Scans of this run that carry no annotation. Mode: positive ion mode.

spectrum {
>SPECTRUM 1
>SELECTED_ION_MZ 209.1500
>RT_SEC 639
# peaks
191.1469 100 / 181.0784 5 / 167.0946 15 / 166.1288 6 / 165.1976 9 / 163.8363 7 /
163.0925 23 / 153.1167 15 / 152.0800 14 / 151.1809 11 / 149.1467 22 / 139.0584 8 /
137.0047 2 / 125.0831 3 / 123.0151 7 / 115.0408 47 / 113.1457 6 / 83.1066 3
}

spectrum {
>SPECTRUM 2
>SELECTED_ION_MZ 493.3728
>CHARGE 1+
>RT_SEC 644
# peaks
476.3810 4 / 475.3094 4 / 435.1073 3 / 433.1324 4 / 394.2866 11 / 393.2583 11 /
392.2938 100 / 102.1082 50
}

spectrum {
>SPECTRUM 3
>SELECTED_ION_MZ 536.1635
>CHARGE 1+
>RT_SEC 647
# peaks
415.0351 17 / 359.0276 14 / 355.0686 3 / 344.9753 36 / 341.0164 6 / 326.9641 4 /
299.0608 100 / 281.0503 57 / 239.0943 7 / 225.0423 7 / 223.0630 9 / 221.0837 12 /
167.0549 25 / 149.0445 62 / 144.1378 3 / 142.1220 4
}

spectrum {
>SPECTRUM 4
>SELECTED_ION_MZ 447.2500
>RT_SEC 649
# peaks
431.2105 100 / 430.1859 40 / 429.2395 94 / 403.0686 9 / 391.2343 38 / 389.2737 16 /
388.1808 14 / 387.1710 44 / 373.1931 6 / 362.3091 17 / 349.0461 9 / 345.2638 9 /
343.0958 8 / 327.0513 8 / 307.1292 14 / 289.2645 16 / 241.0202 10 / 149.1723 9
}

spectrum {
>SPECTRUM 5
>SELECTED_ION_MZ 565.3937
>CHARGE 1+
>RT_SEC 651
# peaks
547.4552 54 / 393.2433 2 / 392.2999 100 / 174.1574 27 / 156.1378 13
}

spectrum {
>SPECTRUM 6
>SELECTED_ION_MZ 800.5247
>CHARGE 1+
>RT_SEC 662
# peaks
783.6927 45 / 782.7400 100 / 765.1913 31 / 740.5724 55 / 722.2404 29 / 711.2709 25 /
679.4194 32 / 663.1157 24 / 660.5671 28 / 657.6786 28 / 633.4817 33 / 611.4547 23 /
607.4061 47 / 584.5524 25 / 573.3356 24 / 512.3719 25 / 448.2144 28 / 270.1785 23
}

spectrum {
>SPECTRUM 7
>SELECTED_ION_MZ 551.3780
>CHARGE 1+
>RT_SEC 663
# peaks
534.2444 3 / 533.4230 39 / 393.1902 2 / 392.2655 100 / 160.0841 13 / 142.0602 7
}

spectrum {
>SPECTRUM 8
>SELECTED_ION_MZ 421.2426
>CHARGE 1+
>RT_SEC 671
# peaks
404.3254 2 / 403.2648 4 / 376.3393 36 / 375.3135 7 / 337.2546 19 / 320.3642 3 /
319.2601 100
}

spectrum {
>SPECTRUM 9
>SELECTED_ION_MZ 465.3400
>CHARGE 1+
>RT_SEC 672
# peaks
392.2528 30 / 374.2425 43 / 308.1962 100 / 207.1116 2
}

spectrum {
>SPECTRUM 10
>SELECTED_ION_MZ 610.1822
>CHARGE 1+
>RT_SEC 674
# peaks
489.0544 2 / 418.9933 8 / 415.0349 10 / 400.9837 9 / 355.0690 100 / 344.9751 4 /
299.0609 21 / 285.0087 28 / 281.0502 13 / 239.0943 16 / 225.0423 3 / 221.0838 27 /
219.1848 3 / 167.0549 6 / 149.0444 14
}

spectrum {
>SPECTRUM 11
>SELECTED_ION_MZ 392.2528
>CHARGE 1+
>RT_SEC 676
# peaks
375.2461 55 / 374.2416 5 / 309.1993 100 / 308.1963 39 / 208.1158 3 / 207.1127 4
}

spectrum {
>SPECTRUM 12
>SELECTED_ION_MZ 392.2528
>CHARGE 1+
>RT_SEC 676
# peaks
376.1332 3 / 375.2608 90 / 374.3015 100 / 309.2049 10 / 308.2183 14
}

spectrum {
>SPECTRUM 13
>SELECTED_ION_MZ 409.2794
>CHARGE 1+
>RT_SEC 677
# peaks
392.2864 100 / 391.2766 42 / 365.3386 4 / 350.1738 2 / 349.3087 10 / 331.1910 2 /
309.2690 2 / 307.2339 5 / 293.2137 2 / 265.2461 3 / 223.1801 3
}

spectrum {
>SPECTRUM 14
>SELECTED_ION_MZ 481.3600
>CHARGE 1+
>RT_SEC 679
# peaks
463.3121 9 / 462.6932 3 / 435.3369 2 / 421.2060 3 / 394.2738 100 / 393.2914 97 /
392.2563 23
}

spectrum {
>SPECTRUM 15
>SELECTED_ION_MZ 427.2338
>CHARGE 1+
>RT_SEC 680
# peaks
418.7674 8 / 410.3300 69 / 409.3358 48 / 408.6776 14 / 386.2080 11 / 385.1546 6 /
381.3377 6 / 369.2412 14 / 367.3282 18 / 339.2804 5 / 315.3625 19 / 297.1710 6 /
287.2967 26 / 269.1285 100 / 185.2337 16 / 140.1860 11 / 129.0809 21 / 111.1516 5
}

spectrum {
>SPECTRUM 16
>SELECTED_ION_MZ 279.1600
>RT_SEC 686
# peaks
262.0455 4 / 261.2376 68 / 251.1836 3 / 243.2085 16 / 237.2743 9 / 223.1239 10 /
222.1570 14 / 221.1632 10 / 219.2687 8 / 205.0862 100 / 203.2487 6 / 195.1273 5 /
193.1916 5 / 167.0470 3 / 151.1575 6 / 149.0057 25 / 139.0840 3 / 137.1089 5
}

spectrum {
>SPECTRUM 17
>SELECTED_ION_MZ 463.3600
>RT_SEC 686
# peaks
463.3634 40 / 451.9101 5 / 376.2584 100 / 343.1297 29 / 233.8257 5 / 164.9228 10 /
146.8125 5 / 132.1068 6 / 128.9531 44 / 102.1275 9 / 94.9543 5
}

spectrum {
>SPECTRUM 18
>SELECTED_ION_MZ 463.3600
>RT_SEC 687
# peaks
454.3432 7 / 447.1585 4 / 446.1603 49 / 445.3210 52 / 431.4882 4 / 427.4203 4 /
419.0699 5 / 417.3145 9 / 407.2706 5 / 405.3479 12 / 403.2798 6 / 379.1761 4 /
376.2748 100 / 374.6784 4 / 350.4089 5 / 343.2199 4 / 323.2411 5 / 322.2507 7
}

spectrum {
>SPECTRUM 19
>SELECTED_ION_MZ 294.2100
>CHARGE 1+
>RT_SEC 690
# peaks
279.2524 5 / 277.2026 44 / 276.2704 100 / 259.2249 7 / 248.1918 7 / 247.0519 10 /
246.2683 4 / 238.2496 13 / 236.2885 7 / 234.2058 11 / 220.2422 7 / 211.1750 6 /
210.1914 8 / 182.8563 6 / 182.1917 14 / 164.1668 6 / 163.1747 7 / 150.1118 5
}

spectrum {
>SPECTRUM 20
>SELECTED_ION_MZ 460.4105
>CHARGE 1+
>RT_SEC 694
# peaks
443.3128 3 / 442.3563 2 / 349.2813 5 / 348.2713 100 / 347.3133 7 / 321.2530 30 /
140.0712 10
}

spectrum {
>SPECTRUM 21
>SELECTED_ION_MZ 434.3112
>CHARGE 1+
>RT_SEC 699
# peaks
417.1936 20 / 416.3117 27 / 399.2597 4 / 398.1443 4 / 393.2029 7 / 392.3144 4 /
389.2671 2 / 376.3495 11 / 375.0851 2 / 374.2309 3 / 350.2474 100 / 349.3650 6 /
346.1497 4 / 332.3789 3 / 322.9239 4 / 211.0484 2 / 102.0804 25 / 98.9801 4
}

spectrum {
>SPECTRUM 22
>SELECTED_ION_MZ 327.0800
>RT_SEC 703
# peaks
310.3029 9 / 309.1899 100 / 308.2823 11 / 281.2791 9 / 271.1046 13 / 267.1235 27 /
253.2584 53 / 251.0728 44 / 249.1649 8 / 239.1950 12 / 223.1405 9 / 207.1260 23 /
205.0767 38 / 177.1857 9 / 169.1690 13 / 149.0996 22 / 133.1397 9 / 105.0452 8
}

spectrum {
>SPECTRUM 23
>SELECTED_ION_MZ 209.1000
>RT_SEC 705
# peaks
192.1207 14 / 191.1255 100 / 181.1860 6 / 173.1800 2 / 167.1277 20 / 165.1613 10 /
153.1957 14 / 152.1030 34 / 151.1252 14 / 149.1765 19 / 137.1614 3 / 135.1546 8 /
131.0359 21 / 123.1166 3 / 121.0217 7 / 113.0622 3 / 110.9496 5 / 104.9663 4
}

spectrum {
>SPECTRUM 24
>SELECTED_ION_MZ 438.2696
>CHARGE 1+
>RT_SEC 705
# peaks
394.2607 17 / 364.9318 13 / 357.1465 100 / 339.2350 74 / 299.2046 18 / 298.2019 16 /
289.1464 13 / 175.1392 12 / 149.0603 15 / 128.9528 24 / 106.9049 13
}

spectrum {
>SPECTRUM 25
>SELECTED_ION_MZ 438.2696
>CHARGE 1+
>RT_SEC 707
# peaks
422.9599 7 / 422.2769 100 / 421.2719 48 / 404.3364 5 / 403.3650 6 / 398.2379 9 /
394.2575 12 / 392.9911 4 / 381.2936 5 / 379.2171 14 / 363.1534 4 / 357.2380 7 /
351.3715 6 / 339.3215 21 / 338.3345 8 / 305.2455 3 / 299.2064 5 / 251.2622 3
}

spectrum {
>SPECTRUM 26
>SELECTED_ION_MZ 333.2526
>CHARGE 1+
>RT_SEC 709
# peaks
316.2304 14 / 315.1788 100 / 297.1862 6 / 291.1112 12 / 287.1584 18 / 277.1229 10 /
275.2231 10 / 273.1909 18 / 263.2176 5 / 259.2507 16 / 255.1489 4 / 250.1292 7 /
245.0586 8 / 221.1228 5 / 211.0897 16 / 205.2082 4 / 193.1980 4 / 123.0699 5
}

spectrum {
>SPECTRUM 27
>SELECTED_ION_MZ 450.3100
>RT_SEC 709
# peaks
436.3954 5 / 432.3065 7 / 432.2680 5 / 392.2526 100 / 374.2417 18 / 308.1954 24 /
195.7734 6 / 191.1070 6 / 91.9662 5
}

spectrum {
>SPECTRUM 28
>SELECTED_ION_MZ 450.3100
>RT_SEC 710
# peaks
433.1859 21 / 432.2928 31 / 422.4562 6 / 409.2744 5 / 408.3401 7 / 407.0858 5 /
406.2842 4 / 394.2891 9 / 393.2482 9 / 392.2730 100 / 391.1417 7 / 390.1541 10 /
386.8419 4 / 377.3268 5 / 376.3831 5 / 365.1744 5 / 348.3034 5 / 347.1441 4
}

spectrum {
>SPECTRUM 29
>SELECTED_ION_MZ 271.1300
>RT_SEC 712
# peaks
254.2245 30 / 253.1867 100 / 243.2698 19 / 239.2807 5 / 235.2536 24 / 229.8249 4 /
229.2053 8 / 225.2773 10 / 215.1265 15 / 213.2365 5 / 212.0117 4 / 211.1278 17 /
197.1145 8 / 193.2197 4 / 183.1757 5 / 175.2124 14 / 171.2085 4 / 149.1453 16
}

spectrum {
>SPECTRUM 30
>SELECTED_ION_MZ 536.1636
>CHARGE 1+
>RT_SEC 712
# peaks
503.1056 3 / 415.0356 41 / 359.0277 16 / 355.0690 2 / 344.9758 21 / 341.0171 8 /
326.9656 2 / 299.0610 100 / 281.0504 55 / 239.0946 6 / 225.0422 3 / 223.0629 10 /
221.0838 9 / 167.0550 18 / 149.0445 49
}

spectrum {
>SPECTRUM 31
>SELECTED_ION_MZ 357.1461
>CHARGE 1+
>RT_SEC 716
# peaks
340.1889 33 / 339.2477 73 / 321.2647 14 / 315.1012 9 / 311.1943 10 / 301.1232 100 /
299.2667 10 / 297.9689 10 / 297.1894 19 / 283.2370 7 / 269.0852 13 / 255.1746 16 /
254.2646 10 / 245.2297 26 / 225.2344 7 / 196.1373 7 / 133.1172 9 / 115.0988 14
}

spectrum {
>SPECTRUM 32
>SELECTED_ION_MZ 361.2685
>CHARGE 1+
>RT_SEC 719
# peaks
345.1666 3 / 344.2876 100 / 327.0479 3 / 326.2641 61 / 325.3343 3 / 319.1944 2 /
315.2321 3 / 308.3077 6 / 303.1409 3 / 302.1210 4 / 301.0463 4 / 261.2367 2 /
241.2134 5 / 204.1524 3 / 186.0917 6 / 168.1303 2 / 141.1262 15 / 123.1171 5
}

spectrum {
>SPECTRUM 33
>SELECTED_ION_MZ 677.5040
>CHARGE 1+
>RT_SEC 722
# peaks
660.3834 5 / 659.4220 11 / 645.4922 16 / 643.6243 17 / 630.6511 16 / 619.8667 5 /
617.3369 6 / 614.1887 4 / 572.6200 18 / 565.4473 66 / 564.7105 4 / 561.2474 6 /
556.7920 7 / 538.4437 100 / 531.4738 8 / 474.4937 27 / 426.2986 5 / 362.3138 7
}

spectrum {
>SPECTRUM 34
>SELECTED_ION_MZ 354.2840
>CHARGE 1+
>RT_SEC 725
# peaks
337.2723 44 / 336.3838 25 / 295.2038 3 / 232.1173 3 / 175.0781 69 / 103.0679 100
}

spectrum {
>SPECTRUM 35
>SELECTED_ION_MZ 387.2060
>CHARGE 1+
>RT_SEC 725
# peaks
331.1296 100 / 285.1613 5 / 275.0673 7 / 255.1207 3 / 231.0774 7 / 229.0982 17 /
175.0151 11 / 105.0697 65
}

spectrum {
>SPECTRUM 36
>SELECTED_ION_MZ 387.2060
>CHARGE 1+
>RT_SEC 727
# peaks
370.2744 7 / 369.2914 17 / 351.3019 3 / 345.1737 3 / 341.3226 2 / 332.0223 4 /
331.1516 100 / 327.2701 3 / 285.1680 7 / 281.0777 5 / 263.2812 3 / 255.1835 2 /
229.0424 8 / 105.1027 12
}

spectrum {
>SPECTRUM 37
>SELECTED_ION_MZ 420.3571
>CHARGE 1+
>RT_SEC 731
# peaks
410.3784 7 / 403.3023 100 / 402.3038 99 / 377.0685 16 / 376.2767 13 / 367.3512 7 /
362.0591 15 / 360.9709 11 / 360.1831 28 / 336.2122 12 / 333.2775 13 / 331.3710 8 /
319.2545 17 / 313.3398 18 / 294.2571 10 / 293.2730 9 / 216.1304 8 / 88.0723 77
}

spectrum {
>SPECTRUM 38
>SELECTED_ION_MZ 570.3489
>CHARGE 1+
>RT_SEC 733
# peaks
554.2927 36 / 553.2357 61 / 536.4617 14 / 535.3239 13 / 528.0374 16 / 527.2114 15 /
513.4622 24 / 511.9514 13 / 511.1927 26 / 509.2414 12 / 439.4148 12 / 416.3370 11 /
358.2968 25 / 357.2485 100 / 298.2790 50 / 216.1153 43 / 196.1764 55 / 124.1527 20
}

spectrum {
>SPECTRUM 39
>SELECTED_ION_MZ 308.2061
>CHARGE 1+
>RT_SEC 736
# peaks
293.2984 12 / 291.1904 75 / 290.2919 79 / 278.2916 15 / 266.2096 18 / 264.2526 14 /
252.2493 14 / 251.2991 18 / 250.1617 16 / 249.1848 24 / 248.1102 17 / 236.2140 31 /
231.2796 11 / 224.2718 80 / 207.2145 100 / 147.1179 12 / 135.0955 17 / 132.9589 19
}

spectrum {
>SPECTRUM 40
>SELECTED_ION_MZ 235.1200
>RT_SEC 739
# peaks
217.9923 7 / 217.1369 100 / 207.2417 4 / 193.0426 14 / 189.1252 6 / 179.1006 12 /
178.2241 30 / 177.1581 5 / 165.1504 6 / 161.1403 4 / 151.1065 9 / 149.1354 5 /
138.1565 19 / 137.0660 4 / 135.0224 12 / 121.1526 5 / 118.0814 9 / 113.0998 8
}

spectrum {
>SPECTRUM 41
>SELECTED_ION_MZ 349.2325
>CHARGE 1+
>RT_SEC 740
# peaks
332.4029 16 / 331.3036 100 / 314.2946 8 / 313.3212 11 / 305.1935 9 / 303.3038 9 /
291.2638 11 / 289.2389 5 / 271.2737 6 / 261.2284 6 / 247.2025 14 / 237.2777 5 /
233.1288 18 / 181.1520 6 / 179.1036 7 / 177.1855 4 / 149.0274 21 / 99.1217 6
}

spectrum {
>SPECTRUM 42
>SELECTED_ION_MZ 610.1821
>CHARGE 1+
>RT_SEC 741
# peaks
418.9946 8 / 415.0351 9 / 400.9832 8 / 373.0802 2 / 355.0692 100 / 344.9761 5 /
299.0609 22 / 285.0089 27 / 281.0504 12 / 239.0945 15 / 225.0419 3 / 221.0839 25 /
167.0549 5 / 149.0445 15
}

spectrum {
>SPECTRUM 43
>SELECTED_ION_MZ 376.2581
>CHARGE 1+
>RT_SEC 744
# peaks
359.2170 34 / 358.2453 100 / 341.2481 13 / 340.0360 7 / 335.3414 4 / 318.2466 12 /
317.2675 7 / 316.2192 6 / 313.0288 5 / 302.2655 42 / 293.2042 87 / 292.3475 10 /
290.9032 5 / 236.1165 5 / 230.9405 5 / 209.1320 12 / 168.1198 6 / 115.0593 4
}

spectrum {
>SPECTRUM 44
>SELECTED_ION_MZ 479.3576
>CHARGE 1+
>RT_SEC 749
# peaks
470.3665 3 / 462.3575 13 / 461.3848 38 / 447.4357 4 / 443.4162 8 / 437.1104 3 /
435.3157 4 / 433.4729 5 / 423.1993 6 / 421.3015 26 / 420.2340 3 / 419.3397 11 /
417.3939 5 / 402.7693 3 / 395.2274 4 / 392.3611 100 / 391.2649 5 / 359.2148 4
}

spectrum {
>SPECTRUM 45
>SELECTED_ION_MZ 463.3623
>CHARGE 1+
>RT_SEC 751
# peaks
455.1945 42 / 446.2418 95 / 445.3766 100 / 427.4262 14 / 421.3182 11 / 420.3046 7 /
407.4225 10 / 405.4069 16 / 403.2442 22 / 391.3837 6 / 389.2853 6 / 376.3779 86 /
375.3676 16 / 365.2298 11 / 332.9250 6 / 281.2844 6 / 165.1555 6 / 129.0026 10
}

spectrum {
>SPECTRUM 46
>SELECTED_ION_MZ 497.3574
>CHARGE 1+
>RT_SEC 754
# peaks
480.5853 53 / 479.3047 100 / 461.2006 13 / 455.4008 15 / 453.2687 10 / 451.5461 13 /
439.4010 36 / 438.2593 12 / 437.1982 51 / 422.3492 20 / 421.2079 17 / 399.3075 47 /
398.2909 12 / 357.3049 57 / 325.3282 12 / 311.2236 11 / 182.1639 70 / 116.0854 94
}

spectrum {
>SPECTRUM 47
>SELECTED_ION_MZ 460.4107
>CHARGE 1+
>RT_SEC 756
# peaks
443.2153 26 / 442.3175 21 / 425.3130 8 / 409.3507 3 / 405.1990 61 / 404.3087 22 /
403.2900 7 / 402.3751 6 / 401.1040 9 / 400.2336 3 / 375.1953 9 / 353.2271 56 /
349.3529 13 / 348.3365 100 / 347.3574 9 / 321.3056 32 / 235.2053 3 / 209.1769 3
}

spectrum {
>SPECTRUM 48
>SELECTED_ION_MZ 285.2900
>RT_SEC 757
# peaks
268.2658 10 / 267.1820 78 / 257.3197 12 / 253.2132 10 / 250.0538 3 / 249.2444 13 /
244.0262 7 / 243.1981 16 / 241.2947 5 / 240.2714 100 / 229.0750 9 / 227.2198 6 /
225.1420 33 / 211.1589 4 / 209.2487 5 / 197.2031 7 / 186.9926 4 / 185.1788 4
}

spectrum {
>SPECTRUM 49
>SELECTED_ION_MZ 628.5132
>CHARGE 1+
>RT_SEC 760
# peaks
611.4186 15 / 610.4064 14 / 584.6284 2 / 570.7634 3 / 569.2139 5 / 568.2772 2 /
543.3879 2 / 540.1076 2 / 517.4761 3 / 516.4484 100 / 515.5331 4 / 489.5047 27 /
474.5524 7 / 377.3587 2 / 253.1770 3 / 140.1296 4
}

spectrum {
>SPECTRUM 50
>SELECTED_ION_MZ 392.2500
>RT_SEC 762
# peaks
392.2531 52 / 374.2430 52 / 308.1965 100 / 307.1842 10 / 306.1811 3 / 290.1836 3
}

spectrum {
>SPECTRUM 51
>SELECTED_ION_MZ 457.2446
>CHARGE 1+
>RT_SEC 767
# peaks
440.2357 57 / 439.3388 100 / 438.5060 14 / 425.1739 17 / 414.2077 19 / 399.2355 28 /
398.0980 26 / 397.1140 74 / 393.3373 11 / 383.2873 14 / 380.8539 12 / 372.3983 16 /
371.2590 10 / 357.4210 10 / 355.3525 22 / 337.2250 10 / 325.2386 17 / 239.1497 10
}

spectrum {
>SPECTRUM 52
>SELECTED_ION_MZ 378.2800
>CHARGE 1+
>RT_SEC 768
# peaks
361.2777 100 / 360.2055 10 / 289.1702 29 / 216.9532 8 / 145.0954 18 / 73.0388 4
}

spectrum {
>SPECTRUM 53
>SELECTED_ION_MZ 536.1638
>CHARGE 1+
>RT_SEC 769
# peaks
503.1087 2 / 415.0353 44 / 359.0275 17 / 355.0690 2 / 344.9755 21 / 341.0172 8 /
326.9646 2 / 299.0609 100 / 281.0504 55 / 239.0944 6 / 225.0425 4 / 223.0631 9 /
221.0838 9 / 167.0550 19 / 149.0445 48
}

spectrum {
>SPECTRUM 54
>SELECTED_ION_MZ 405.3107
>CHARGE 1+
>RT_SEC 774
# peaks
388.3498 12 / 387.2697 32 / 361.1969 3 / 359.2960 3 / 349.1199 36 / 348.1399 4 /
347.3235 6 / 345.0941 5 / 332.2883 6 / 331.2874 3 / 330.2814 2 / 329.1937 2 /
306.2380 3 / 304.3030 6 / 277.2506 2 / 265.2781 2 / 170.1338 100 / 169.1230 32
}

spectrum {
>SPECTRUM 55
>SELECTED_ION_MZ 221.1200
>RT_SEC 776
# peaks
204.2217 17 / 203.1205 100 / 193.2174 15 / 180.1951 12 / 179.1282 22 / 177.1551 16 /
175.1935 13 / 165.8228 7 / 165.0677 55 / 164.1908 57 / 161.1541 29 / 151.1622 12 /
150.0636 6 / 147.1321 9 / 133.1481 13 / 124.1586 13 / 123.1347 6 / 99.1380 18
}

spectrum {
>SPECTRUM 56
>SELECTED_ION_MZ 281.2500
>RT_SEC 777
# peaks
264.1989 13 / 263.1948 100 / 249.2941 4 / 245.2039 25 / 239.2307 6 / 238.2249 6 /
235.2195 4 / 224.2334 10 / 221.1709 11 / 207.1164 9 / 205.1174 4 / 197.1852 5 /
182.2033 4 / 181.2241 9 / 180.2012 4 / 169.2103 7 / 145.1255 14 / 123.0642 13
}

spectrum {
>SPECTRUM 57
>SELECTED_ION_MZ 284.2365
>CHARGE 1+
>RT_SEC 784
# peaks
267.2345 57 / 266.3328 100 / 253.3128 3 / 243.0354 3 / 240.2398 9 / 238.2768 4 /
227.2007 5 / 226.1359 6 / 224.2796 16 / 223.1517 4 / 220.2505 3 / 210.2418 4 /
202.2603 8 / 183.1534 3 / 181.0490 5 / 178.0427 3 / 166.1749 8 / 154.0386 5
}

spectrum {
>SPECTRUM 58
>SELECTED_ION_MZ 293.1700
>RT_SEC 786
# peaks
276.1794 6 / 275.2476 100 / 265.2879 7 / 257.3256 15 / 251.3052 8 / 249.2674 7 /
247.2452 7 / 237.1433 74 / 236.2793 9 / 235.1710 7 / 233.2923 16 / 221.2090 10 /
219.1310 8 / 201.1924 7 / 191.2253 10 / 167.1282 14 / 149.0935 46 / 127.1467 58
}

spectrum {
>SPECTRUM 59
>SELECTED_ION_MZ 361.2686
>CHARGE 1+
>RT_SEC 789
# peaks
345.4108 2 / 344.2277 100 / 343.3694 20 / 333.2598 2 / 326.2211 95 / 315.3311 2 /
308.3719 2 / 300.8814 3 / 141.0790 3
}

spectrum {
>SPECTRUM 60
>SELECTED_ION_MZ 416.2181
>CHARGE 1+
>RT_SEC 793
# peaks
399.3530 100 / 398.3894 48 / 381.3190 10 / 371.2791 28 / 370.3716 7 / 360.2897 8 /
359.0221 9 / 358.2150 11 / 357.1500 17 / 356.1237 19 / 353.2940 8 / 345.3464 6 /
341.2888 6 / 339.2991 10 / 337.3861 6 / 331.2795 6 / 296.1330 5 / 286.2545 6
}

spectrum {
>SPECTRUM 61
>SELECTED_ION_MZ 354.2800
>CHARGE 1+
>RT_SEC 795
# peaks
337.2717 39 / 336.3159 21 / 296.1858 4 / 175.0827 57 / 103.0803 100
}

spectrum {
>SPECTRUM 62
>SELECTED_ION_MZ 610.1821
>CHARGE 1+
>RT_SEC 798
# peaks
418.9941 8 / 415.0350 9 / 400.9833 9 / 355.0689 100 / 344.9756 6 / 299.0607 21 /
285.0088 28 / 281.0503 12 / 239.0943 16 / 225.0417 2 / 221.0838 25 / 167.0552 5 /
149.0445 15
}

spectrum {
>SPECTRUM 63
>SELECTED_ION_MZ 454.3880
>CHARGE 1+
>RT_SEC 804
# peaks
437.2774 9 / 436.4367 100 / 418.4155 27 / 402.3950 2 / 401.3809 34 / 383.4256 9
}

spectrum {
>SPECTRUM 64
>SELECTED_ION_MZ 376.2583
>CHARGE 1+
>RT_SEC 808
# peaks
367.8025 20 / 359.2549 54 / 358.3574 100 / 341.0746 9 / 340.1577 9 / 320.2978 9 /
318.1239 19 / 316.0850 12 / 313.2689 9 / 306.3476 11 / 302.3123 35 / 293.2219 77 /
292.2156 46 / 275.3100 8 / 209.1770 14 / 199.1987 8 / 157.1129 12 / 123.1268 10
}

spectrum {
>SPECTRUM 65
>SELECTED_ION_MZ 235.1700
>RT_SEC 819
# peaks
218.2319 7 / 217.1759 100 / 207.2411 10 / 193.2266 20 / 179.1503 22 / 178.1411 23 /
175.1399 25 / 165.1075 28 / 161.0597 10 / 151.0548 27 / 149.0951 10 / 138.1223 17 /
137.0996 8 / 136.1564 5 / 135.1028 7 / 123.1418 4 / 113.0419 38 / 97.0896 14
}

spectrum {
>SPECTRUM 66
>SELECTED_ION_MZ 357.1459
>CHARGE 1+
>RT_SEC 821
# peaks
340.1622 17 / 339.2288 100 / 314.1837 7 / 313.2034 8 / 311.3531 13 / 299.0850 7 /
297.1877 22 / 283.1918 19 / 269.1026 8 / 255.2378 11 / 245.2986 11 / 235.2204 9 /
234.1998 6 / 219.2231 13 / 181.0655 8 / 173.0783 6 / 121.1445 10 / 115.0600 7
}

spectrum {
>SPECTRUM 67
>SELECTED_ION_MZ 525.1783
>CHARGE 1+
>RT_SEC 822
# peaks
508.1098 24 / 507.2421 32 / 489.5931 5 / 481.0856 3 / 479.6834 4 / 469.1650 100 /
467.1932 4 / 466.1512 5 / 465.2588 14 / 440.2453 5 / 437.3217 4 / 427.2943 3 /
423.4061 3 / 413.3017 4 / 395.2730 3 / 371.3855 3 / 367.3087 3 / 144.1331 3
}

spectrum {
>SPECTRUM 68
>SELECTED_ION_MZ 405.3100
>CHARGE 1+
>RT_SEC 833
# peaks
388.1917 4 / 387.3128 11 / 369.2406 2 / 348.3375 2 / 331.3238 4 / 330.3365 3 /
292.3062 4 / 279.1420 2 / 219.1963 2 / 187.0996 7 / 170.0969 100 / 169.1003 30 /
155.0432 4
}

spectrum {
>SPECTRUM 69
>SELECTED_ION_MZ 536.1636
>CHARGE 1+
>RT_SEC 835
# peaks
503.1082 3 / 415.0351 42 / 359.0273 16 / 355.0698 2 / 344.9753 22 / 341.0169 7 /
326.9648 2 / 299.0608 100 / 281.0503 56 / 239.0943 6 / 225.0422 4 / 223.0628 11 /
221.0839 9 / 167.0550 19 / 149.0445 50
}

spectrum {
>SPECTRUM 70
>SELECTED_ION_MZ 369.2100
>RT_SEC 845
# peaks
352.3147 4 / 351.2400 54 / 337.1814 28 / 333.2002 3 / 327.2055 4 / 325.2162 2 /
323.3238 3 / 313.2616 28 / 309.3099 6 / 295.2915 9 / 248.1333 2 / 247.1801 100 /
232.2670 2 / 231.2393 5 / 205.1529 2 / 191.1860 7 / 149.0526 15
}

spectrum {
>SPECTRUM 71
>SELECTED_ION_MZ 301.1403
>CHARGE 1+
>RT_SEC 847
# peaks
291.9652 16 / 284.8425 7 / 283.1969 100 / 273.3008 14 / 269.2885 8 / 264.1609 44 /
259.2907 15 / 257.2154 8 / 255.1909 28 / 243.2872 11 / 241.1949 9 / 229.2056 19 /
227.1333 7 / 215.1819 13 / 185.0540 13 / 175.2116 9 / 149.0163 6 / 138.1350 17
}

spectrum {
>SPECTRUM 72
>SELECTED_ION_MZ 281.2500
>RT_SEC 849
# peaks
264.2467 10 / 263.2314 100 / 245.2410 22 / 235.2906 10 / 224.1816 10 / 223.2048 9 /
221.2479 9 / 207.0563 38 / 206.1042 13 / 205.2294 10 / 197.1233 5 / 167.1979 3 /
155.0315 4 / 151.1099 4 / 149.1442 7 / 137.1340 4 / 135.1353 3 / 123.1343 4
}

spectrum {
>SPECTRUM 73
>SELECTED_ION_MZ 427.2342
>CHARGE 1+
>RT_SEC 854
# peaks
427.2343 7 / 410.3337 28 / 409.1609 38 / 385.2466 5 / 369.3387 9 / 367.1886 17 /
339.3234 9 / 323.1803 6 / 315.2665 13 / 306.9996 5 / 297.2837 6 / 295.1133 5 /
287.2825 21 / 269.1539 100 / 268.3179 5 / 185.1740 10 / 129.0472 17 / 111.1205 8
}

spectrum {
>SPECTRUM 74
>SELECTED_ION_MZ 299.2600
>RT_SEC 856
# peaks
282.3178 40 / 281.2296 100 / 271.2620 37 / 264.2681 10 / 263.2346 13 / 253.2330 8 /
243.2898 16 / 241.2349 14 / 239.2170 44 / 229.1397 8 / 217.1177 4 / 215.1039 22 /
199.9915 9 / 199.0925 9 / 197.1726 5 / 195.1366 12 / 178.8147 4 / 135.1378 6
}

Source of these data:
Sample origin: Homo sapiens
Acquired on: LTQ Orbitrap Velos
Material: primary human airway epithelial cells
Method: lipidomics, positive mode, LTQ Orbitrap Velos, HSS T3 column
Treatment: mock infection
Extract: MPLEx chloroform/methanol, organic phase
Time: 48 h
Title: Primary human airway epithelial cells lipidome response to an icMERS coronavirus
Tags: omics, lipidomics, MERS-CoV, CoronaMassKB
